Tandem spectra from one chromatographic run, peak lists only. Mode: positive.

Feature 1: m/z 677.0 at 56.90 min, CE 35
```
513.8/324
515.0/667
530.8/218
578.8/184
617.5/404
631.1/287
632.2/233
641.3/211
644.6/529
645.4/184
648.7/214
658.1/556
659.3/1000
667.3/312
```

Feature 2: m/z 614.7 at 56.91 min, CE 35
```
449.1/279
460.1/334
500.4/293
547.3/209
557.4/229
569.4/272
571.2/327
573.5/436
579.4/217
580.4/487
595.6/259
596.5/447
597.4/1000
605.4/215
```

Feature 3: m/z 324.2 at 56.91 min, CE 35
```
212.0/33
268.1/1000
306.2/19
```

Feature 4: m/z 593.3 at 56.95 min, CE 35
```
273.1/156
521.2/23
539.3/120
557.2/322
575.2/1000
```

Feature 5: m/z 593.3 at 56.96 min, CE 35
```
273.1/84
274.2/78
375.1/13
432.0/10
483.7/13
498.2/13
513.3/17
522.1/19
540.2/134
550.4/18
557.8/148
558.4/229
567.2/23
576.3/1000
```

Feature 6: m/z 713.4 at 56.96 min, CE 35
```
362.5/233
429.3/160
522.2/250
541.5/188
555.4/182
615.6/323
628.3/206
633.8/167
669.0/253
677.4/507
682.3/202
694.4/334
695.2/1000
696.7/199
```

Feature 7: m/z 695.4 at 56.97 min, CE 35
```
429.0/99
480.3/76
562.1/72
569.3/66
597.3/133
605.3/370
623.4/220
641.4/271
651.6/132
659.3/297
663.3/71
668.5/72
676.5/198
677.4/1000
```

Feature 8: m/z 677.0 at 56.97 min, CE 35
```
546.2/304
571.1/155
584.0/141
597.3/165
617.5/1000
622.7/134
630.2/178
632.3/182
635.6/169
640.3/354
641.3/232
643.4/263
658.4/830
659.3/222
```

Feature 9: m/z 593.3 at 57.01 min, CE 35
```
247.2/11
273.0/165
521.1/18
538.7/14
539.4/113
556.6/37
557.2/318
575.2/1000
576.0/12
```

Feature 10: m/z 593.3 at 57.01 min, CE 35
```
273.0/49
274.2/92
352.4/14
431.9/11
473.7/14
522.6/21
540.3/115
557.5/46
558.3/361
575.7/117
576.3/1000
577.3/13
```

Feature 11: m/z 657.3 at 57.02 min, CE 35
```
203.0/96
204.0/316
219.1/93
220.1/165
275.2/685
291.2/420
437.2/149
454.4/96
477.5/83
493.3/664
495.3/649
511.3/1000
639.3/163
640.4/223
```

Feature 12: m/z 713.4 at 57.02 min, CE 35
```
321.5/116
380.2/167
403.3/126
486.6/143
568.7/132
569.3/156
597.4/112
605.4/253
625.5/120
626.6/121
640.5/108
676.8/235
677.5/136
695.1/1000
```

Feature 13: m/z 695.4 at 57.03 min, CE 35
```
452.0/127
533.3/331
561.2/60
569.8/69
587.3/55
597.3/94
603.3/98
605.3/428
623.3/296
641.2/222
641.9/92
653.9/57
659.4/310
677.1/1000
```

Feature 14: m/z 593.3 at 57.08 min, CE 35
```
273.3/63
274.1/64
278.3/12
512.7/20
522.4/27
540.3/104
548.3/11
550.4/16
558.1/358
559.4/16
576.2/1000
```

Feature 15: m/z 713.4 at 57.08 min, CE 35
```
314.0/174
488.2/147
504.8/149
527.0/161
549.7/244
566.8/163
615.4/371
641.3/373
654.3/207
667.4/166
681.8/237
685.8/409
694.6/432
695.4/1000
```

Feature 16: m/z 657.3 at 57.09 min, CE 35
```
203.0/66
204.0/216
219.0/100
220.1/185
275.2/493
291.1/354
437.3/128
454.3/57
493.4/414
494.7/71
495.3/555
511.3/1000
639.2/126
640.3/223
```

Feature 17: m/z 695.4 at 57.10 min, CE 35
```
465.3/77
533.5/118
559.4/86
579.1/90
597.1/116
605.4/301
614.3/109
623.4/517
640.7/73
641.4/419
659.4/448
669.0/120
677.2/1000
678.3/83
```

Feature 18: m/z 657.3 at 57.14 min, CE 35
```
203.2/127
204.2/331
219.1/181
220.1/226
275.1/558
291.1/442
421.1/56
437.2/112
454.4/62
493.3/822
495.3/702
511.4/1000
639.4/142
640.4/202
```

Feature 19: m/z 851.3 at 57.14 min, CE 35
```
671.4/57
688.1/20
689.3/1000
832.2/20
```

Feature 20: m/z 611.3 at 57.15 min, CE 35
```
287.2/106
403.6/83
482.2/123
512.6/98
521.1/78
523.1/73
530.0/165
565.3/79
567.2/178
572.8/79
575.3/272
579.1/176
593.4/1000
601.8/88
```

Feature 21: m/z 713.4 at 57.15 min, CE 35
```
380.4/303
468.3/303
539.3/243
570.3/239
593.1/243
598.7/307
613.5/330
656.3/531
677.9/839
679.0/820
687.1/695
695.7/1000
696.5/738
699.5/260
```

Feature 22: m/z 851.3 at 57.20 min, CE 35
```
671.4/78
689.3/1000
832.6/13
```

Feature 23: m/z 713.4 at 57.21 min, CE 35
```
301.2/148
315.9/222
413.2/256
454.1/170
536.2/176
537.4/165
575.0/158
575.7/189
610.1/252
616.4/812
647.3/213
652.5/326
678.2/277
696.3/1000
```

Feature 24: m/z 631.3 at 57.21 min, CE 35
```
299.3/26
434.3/85
448.2/16
459.3/17
464.2/140
478.1/52
551.9/14
569.4/46
587.2/559
594.5/14
595.2/44
599.3/73
612.7/91
613.3/1000
```

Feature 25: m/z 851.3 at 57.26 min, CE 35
```
671.4/73
688.7/84
689.3/1000
833.3/17
```

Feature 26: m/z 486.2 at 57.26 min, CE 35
```
249.0/88
266.1/47
282.2/14
345.7/28
352.8/12
370.8/155
387.8/11
406.0/1000
422.2/20
444.5/10
449.5/14
467.3/25
468.1/52
479.7/17
```

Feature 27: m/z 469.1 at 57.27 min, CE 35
```
239.2/176
251.4/159
300.2/201
364.2/200
367.2/259
372.9/176
377.8/224
380.6/242
411.5/212
423.1/228
450.4/450
451.3/1000
458.1/371
460.0/302
```

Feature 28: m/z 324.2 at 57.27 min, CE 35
```
212.0/28
268.1/1000
306.1/32
315.0/12
```

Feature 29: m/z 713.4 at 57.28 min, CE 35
```
534.2/114
551.4/89
552.2/103
555.2/168
565.4/91
600.6/109
621.8/91
656.6/195
663.9/88
667.7/94
678.7/203
682.3/80
696.2/1000
696.8/137
```

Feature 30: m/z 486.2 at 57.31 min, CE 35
```
231.0/18
248.3/23
249.0/109
266.0/44
309.2/11
352.9/35
361.0/12
370.2/24
371.0/160
388.4/15
406.0/1000
437.6/13
455.8/22
468.3/44
```

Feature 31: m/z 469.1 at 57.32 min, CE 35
```
264.5/345
269.4/334
310.8/232
351.1/240
358.3/413
368.9/254
377.4/390
406.1/284
409.5/270
433.4/300
437.0/292
442.1/234
450.5/308
451.3/1000
```

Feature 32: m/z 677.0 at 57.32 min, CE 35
```
455.9/93
497.1/147
514.5/78
525.5/92
578.5/79
615.3/69
617.4/1000
618.3/247
633.3/156
640.3/116
641.3/89
658.0/216
658.9/434
660.2/68
```

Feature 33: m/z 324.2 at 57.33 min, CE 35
```
212.0/41
268.1/1000
306.2/36
```

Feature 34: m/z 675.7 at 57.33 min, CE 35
```
414.8/88
432.9/79
495.3/150
506.2/107
513.3/177
519.1/102
533.5/76
577.4/205
584.9/161
595.5/79
617.5/790
639.4/371
657.2/1000
658.3/427
```

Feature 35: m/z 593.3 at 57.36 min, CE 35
```
273.0/137
539.3/110
557.1/291
575.3/1000
```

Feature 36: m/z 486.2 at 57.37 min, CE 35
```
230.8/26
248.8/89
266.1/49
313.4/11
346.0/39
353.2/34
370.9/129
406.0/1000
422.8/15
450.9/29
467.6/27
468.4/20
469.0/11
476.7/16
```

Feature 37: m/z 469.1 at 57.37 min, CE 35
```
227.5/128
267.5/122
323.1/122
336.9/154
366.4/144
381.0/310
388.9/186
391.3/219
397.2/180
423.5/219
425.0/291
433.1/455
451.2/1000
459.9/314
```

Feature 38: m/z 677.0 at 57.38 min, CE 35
```
430.7/39
435.0/77
497.1/42
560.4/64
577.8/45
597.5/45
610.4/40
617.4/1000
618.5/336
622.9/61
632.1/60
640.2/78
658.3/274
659.3/125
```

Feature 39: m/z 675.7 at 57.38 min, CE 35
```
375.1/68
460.2/107
497.3/83
512.4/94
577.3/94
590.0/147
594.4/111
613.4/75
617.4/1000
621.3/125
629.0/100
639.3/207
657.3/710
658.3/230
```

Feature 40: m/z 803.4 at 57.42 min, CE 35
```
478.3/14
623.5/16
639.4/491
641.3/275
657.3/1000
657.9/13
785.4/20
```

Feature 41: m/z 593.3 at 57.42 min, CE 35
```
273.1/158
521.3/18
539.3/88
556.7/79
557.3/350
575.2/1000
576.0/11
```

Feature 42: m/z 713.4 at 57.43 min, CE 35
```
385.3/257
521.1/182
541.4/249
623.4/238
633.0/347
641.3/217
659.3/325
662.9/365
669.3/220
677.5/214
682.3/223
695.0/1000
695.7/161
696.5/325
```

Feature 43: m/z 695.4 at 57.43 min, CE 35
```
417.5/79
523.4/140
535.4/68
543.3/68
587.6/137
596.0/134
605.4/307
615.3/94
623.2/376
636.2/129
641.2/325
659.3/339
668.0/72
677.2/1000
```

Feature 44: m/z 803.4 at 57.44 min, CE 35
```
478.5/10
494.4/14
623.4/15
624.4/17
639.4/507
640.4/216
641.4/220
642.5/96
657.4/1000
658.4/405
```

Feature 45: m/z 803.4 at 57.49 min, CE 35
```
478.2/11
494.3/15
623.4/11
639.4/496
640.2/10
641.3/248
657.3/1000
```

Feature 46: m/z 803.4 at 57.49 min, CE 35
```
478.4/12
494.4/11
623.4/20
624.5/11
639.4/527
640.4/216
641.4/250
642.3/94
657.3/1000
658.3/419
```

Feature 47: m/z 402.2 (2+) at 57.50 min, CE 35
```
119.0/20
144.9/12
146.9/468
162.9/182
321.0/26
495.3/10
641.3/331
642.4/10
657.3/1000
658.4/38
```

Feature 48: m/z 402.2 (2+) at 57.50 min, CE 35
```
118.9/26
144.9/14
146.9/582
148.0/35
162.9/189
321.2/30
641.4/314
642.3/107
657.3/1000
658.3/329
```

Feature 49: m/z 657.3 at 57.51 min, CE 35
```
203.1/86
204.1/221
219.1/130
220.1/201
275.2/500
291.2/394
421.3/47
437.3/130
477.2/47
493.3/586
495.3/536
511.3/1000
639.3/148
640.5/164
```

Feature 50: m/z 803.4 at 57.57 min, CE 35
```
478.3/10
494.4/17
623.4/13
639.4/505
640.4/11
641.3/261
657.3/1000
```

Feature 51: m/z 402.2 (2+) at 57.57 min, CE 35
```
119.0/17
145.0/13
146.9/468
162.9/151
321.1/37
495.3/10
641.3/329
642.3/15
657.3/1000
658.4/40
```

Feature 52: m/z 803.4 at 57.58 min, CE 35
```
623.4/14
624.5/11
639.4/500
640.4/200
641.4/231
642.4/87
657.3/1000
658.3/355
```

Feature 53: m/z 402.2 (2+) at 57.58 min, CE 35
```
118.9/19
144.9/14
146.9/546
148.0/33
163.0/203
164.0/10
321.3/27
641.4/335
642.3/117
657.3/1000
658.4/323
```

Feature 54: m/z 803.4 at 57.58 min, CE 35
```
479.3/12
495.4/12
624.5/15
625.5/13
639.4/125
640.4/511
641.4/302
642.4/264
643.4/115
657.3/239
658.3/1000
659.4/456
684.3/10
```

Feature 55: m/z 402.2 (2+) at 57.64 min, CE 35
```
119.0/18
145.0/12
146.9/469
162.9/165
321.0/18
495.4/12
641.3/306
657.3/1000
658.4/33
```

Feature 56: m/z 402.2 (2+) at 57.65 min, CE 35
```
118.9/31
145.0/19
146.9/597
148.0/36
162.9/205
164.0/17
321.2/31
641.3/335
642.4/110
657.3/1000
658.3/338
```

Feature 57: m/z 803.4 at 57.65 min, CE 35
```
495.4/15
624.5/16
639.4/119
640.4/545
641.4/259
642.3/248
643.5/101
657.4/237
658.3/1000
659.4/397
```

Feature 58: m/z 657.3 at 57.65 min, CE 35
```
203.1/107
204.1/211
219.1/96
220.0/226
275.2/461
291.2/478
421.2/55
437.3/97
454.2/54
493.3/604
495.3/560
511.3/1000
639.4/119
640.4/171
```

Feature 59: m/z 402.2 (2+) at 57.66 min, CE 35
```
118.9/26
144.9/14
146.9/608
148.0/136
162.9/196
164.0/56
321.4/40
641.3/110
642.3/360
643.4/55
657.5/413
658.4/1000
659.4/203
```

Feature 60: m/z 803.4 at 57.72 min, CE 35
```
292.3/14
495.4/18
624.5/24
625.5/23
639.4/135
640.4/496
641.4/548
642.4/303
643.5/234
657.3/218
658.3/992
659.4/1000
669.4/15
787.3/19
```

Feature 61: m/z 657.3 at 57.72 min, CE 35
```
203.0/86
204.0/251
219.1/139
220.0/207
275.2/563
291.2/458
421.3/60
437.2/90
454.3/61
493.3/624
495.3/605
511.3/1000
639.4/134
640.4/209
```

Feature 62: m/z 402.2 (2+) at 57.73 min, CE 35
```
118.9/27
144.9/18
146.9/629
147.9/123
162.9/227
164.0/52
321.4/32
641.3/200
642.4/301
643.3/54
657.3/637
658.4/1000
659.4/187
```

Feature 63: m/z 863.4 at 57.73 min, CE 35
```
478.3/18
554.3/11
639.3/492
657.3/1000
683.4/12
684.5/10
699.3/359
701.3/299
717.4/734
845.2/32
```

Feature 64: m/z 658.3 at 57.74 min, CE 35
```
204.1/405
219.1/177
220.1/311
275.1/713
291.1/624
292.3/181
493.3/724
494.4/336
495.3/561
496.4/351
511.3/1000
512.3/516
640.4/272
641.4/173
```

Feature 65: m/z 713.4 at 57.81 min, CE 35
```
323.2/113
399.3/113
499.1/116
541.4/279
552.5/169
600.6/132
605.3/140
615.4/129
641.3/108
659.3/205
660.2/136
677.4/350
693.9/142
695.2/1000
```

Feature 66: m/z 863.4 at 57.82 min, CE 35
```
477.8/13
639.5/428
657.3/1000
683.2/23
699.4/339
701.3/313
717.3/655
845.1/26
846.0/15
```

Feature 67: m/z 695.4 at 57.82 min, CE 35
```
532.3/73
533.4/84
569.3/60
579.5/85
587.3/91
597.3/95
605.4/446
623.3/516
637.6/94
640.8/173
641.5/353
659.2/228
677.2/1000
686.0/86
```

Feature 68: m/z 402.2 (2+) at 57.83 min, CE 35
```
118.9/28
144.9/18
146.9/506
148.0/128
162.9/202
164.0/39
321.7/23
641.5/145
642.4/311
643.4/49
657.3/324
658.3/1000
659.3/165
```

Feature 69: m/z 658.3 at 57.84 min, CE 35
```
204.1/394
219.0/169
220.0/324
275.2/837
276.2/191
291.1/549
493.4/619
494.4/484
495.3/577
496.3/345
511.3/1000
512.3/734
640.4/287
641.4/195
```

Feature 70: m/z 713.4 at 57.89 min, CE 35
```
239.2/174
413.1/239
541.4/618
551.3/303
605.2/255
615.1/227
623.2/505
631.9/300
640.4/176
641.4/225
654.7/205
659.3/270
677.4/192
695.4/1000
```

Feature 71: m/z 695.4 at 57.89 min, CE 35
```
315.2/94
421.1/185
587.4/126
597.3/93
605.5/476
614.5/161
622.7/162
623.4/453
641.3/378
651.2/80
659.2/350
673.3/92
677.3/1000
679.6/103
```

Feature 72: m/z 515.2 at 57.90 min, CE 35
```
251.2/291
315.3/243
353.2/230
389.3/251
417.0/1000
419.3/234
425.3/261
434.9/374
451.4/254
471.5/274
479.2/307
483.5/289
494.2/554
497.2/708
```

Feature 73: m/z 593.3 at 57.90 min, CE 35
```
273.0/145
277.3/12
413.4/16
429.4/13
512.8/23
513.4/13
521.1/13
537.2/17
539.4/99
557.2/255
558.1/18
569.8/14
575.2/1000
584.4/12
```

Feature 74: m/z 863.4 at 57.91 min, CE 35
```
478.5/17
639.4/417
657.4/1000
683.4/17
687.1/19
699.4/375
700.7/27
701.4/312
717.4/808
777.6/29
801.5/20
819.6/31
844.5/23
845.4/87
```

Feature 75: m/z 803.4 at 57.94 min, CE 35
```
275.2/12
494.3/12
623.4/30
639.4/514
641.3/616
657.3/1000
```

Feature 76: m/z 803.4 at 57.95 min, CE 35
```
494.2/22
623.3/47
624.4/26
639.4/540
640.4/264
641.4/636
642.4/290
657.3/1000
658.3/497
785.4/13
```

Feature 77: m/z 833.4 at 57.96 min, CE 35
```
291.2/14
478.3/23
524.3/20
639.4/707
653.4/19
657.3/1000
669.3/467
670.9/99
671.5/334
687.3/935
713.2/13
814.4/11
815.4/22
```

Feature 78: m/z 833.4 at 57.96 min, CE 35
```
275.3/24
478.3/40
524.4/22
639.4/737
640.5/289
653.4/30
657.4/985
658.3/378
669.4/490
670.4/193
671.4/426
672.4/143
687.3/1000
688.3/370
```

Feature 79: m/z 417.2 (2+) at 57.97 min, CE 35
```
144.9/83
147.0/187
162.9/82
177.0/537
336.1/12
399.2/18
657.3/1000
671.4/237
687.3/445
```

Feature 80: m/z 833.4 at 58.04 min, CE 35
```
275.1/13
291.2/17
478.3/23
524.4/22
639.5/723
653.4/27
657.3/986
669.4/522
670.4/27
671.3/467
687.3/1000
713.3/12
815.3/19
```

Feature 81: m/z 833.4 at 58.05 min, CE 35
```
478.3/27
524.4/34
639.4/764
640.4/297
653.5/28
654.4/30
657.3/982
658.3/472
669.4/573
670.5/290
671.4/445
672.5/207
687.3/1000
688.3/438
```

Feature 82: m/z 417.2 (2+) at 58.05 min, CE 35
```
145.0/107
147.0/183
163.0/67
176.9/520
336.0/19
657.3/1000
671.4/207
687.4/437
```

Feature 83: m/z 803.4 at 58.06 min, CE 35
```
494.3/15
623.4/56
639.4/486
641.3/794
657.3/1000
785.3/14
```

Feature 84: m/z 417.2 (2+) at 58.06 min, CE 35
```
145.0/116
147.0/255
148.0/13
163.0/109
176.9/727
178.1/45
336.2/17
657.3/1000
658.4/366
671.3/226
672.5/77
687.3/463
688.4/153
```

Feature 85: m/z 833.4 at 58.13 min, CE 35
```
275.3/14
291.2/11
478.3/33
524.3/20
639.3/723
653.4/23
654.5/14
657.3/894
669.4/449
671.3/451
687.4/1000
697.1/11
```

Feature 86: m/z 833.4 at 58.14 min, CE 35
```
478.3/27
524.3/19
639.4/757
640.5/262
653.4/24
654.5/25
657.4/971
658.4/387
669.4/554
670.4/231
671.4/442
672.3/175
687.3/1000
688.3/389
```

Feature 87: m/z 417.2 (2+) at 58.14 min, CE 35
```
144.9/112
146.9/192
163.0/81
177.0/524
336.1/14
657.3/1000
671.3/219
687.3/468
```

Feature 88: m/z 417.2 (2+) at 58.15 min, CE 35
```
144.9/120
147.0/237
148.0/16
162.9/93
177.0/635
178.0/42
336.1/15
657.3/1000
658.4/313
671.3/213
672.3/58
687.3/442
688.4/134
```

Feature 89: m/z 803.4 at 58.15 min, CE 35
```
494.3/17
623.4/32
639.4/547
641.3/576
657.3/1000
785.2/22
```

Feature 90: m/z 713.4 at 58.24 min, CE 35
```
497.1/177
555.5/228
605.4/205
615.4/156
617.0/142
619.4/166
623.1/151
641.3/148
650.1/126
659.2/237
664.1/290
675.0/166
695.1/1000
696.4/248
```

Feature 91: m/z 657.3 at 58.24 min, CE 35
```
203.0/71
204.1/211
219.2/137
220.1/115
275.1/682
291.2/362
421.3/72
437.2/142
454.3/81
493.4/620
495.4/608
511.3/1000
639.3/205
640.4/200
```

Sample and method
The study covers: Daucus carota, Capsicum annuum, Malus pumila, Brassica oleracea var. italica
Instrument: LTQ-FT (Thermo Fisher Scientific)
Sample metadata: isolate: KDRI2022_SE62_KP002; tissue: stalk and floret; organism: Brassica oleracea var. italica
Project: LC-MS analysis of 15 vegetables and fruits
